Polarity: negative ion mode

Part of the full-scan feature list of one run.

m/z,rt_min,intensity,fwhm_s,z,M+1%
884.621,0.78,5.8e2,3,-,-
550.769,0.78,5.1e2,3,-,-
634.731,0.78,5.0e2,3,-,-
718.692,0.78,5.0e2,3,-,-
886.618,0.78,4.4e2,2,-,-
382.846,0.78,4.4e2,4,-,-
968.578,0.78,4.2e2,2,-,-
1054.545,0.78,4.0e2,2,-,-
466.808,0.78,4.0e2,3,-,-
970.579,0.78,3.9e2,3,-,-
298.885,0.78,3.8e2,4,-,-
1136.502,0.78,3.6e2,2,-,-
1220.468,0.78,2.5e2,2,-,-
1558.323,0.78,2.2e2,2,-,-
720.694,0.78,1.4e2,4,-,-
1349.407,0.78,1.2e2,3,-,-
112.987,0.78,1.0e2,3,-,-
552.767,0.79,9.3e1,3,-,-
214.922,0.79,8.9e1,3,-,-
1346.406,0.79,5.4e1,3,-,-
638.690,0.80,6.9e2,2,-,-
554.730,0.80,5.3e2,3,-,-
980.505,0.80,2.7e2,2,-,-
130.960,0.80,2.7e2,4,-,-
1395.349,0.80,8.7e1,4,-,-
128.958,0.80,2.8e3,4,-,-
728.617,0.80,3.6e2,2,-,-
896.544,0.80,3.3e2,2,-,-
814.579,0.80,3.1e2,2,-,-
898.539,0.80,2.8e2,2,-,-
388.808,0.80,2.5e2,2,-,-
129.965,0.80,7.9e1,3,-,-
844.576,0.81,1.9e2,2,-,-
173.106,0.82,3.7e2,3,-,-
131.046,0.83,8.0e2,2,-,-
104.035,0.83,7.9e2,2,-,-
333.065,0.83,1.9e2,4,-,-
132.031,0.84,1.3e3,2,-,-
145.061,0.84,8.0e2,2,-,-
108.903,0.84,5.0e2,2,-,-
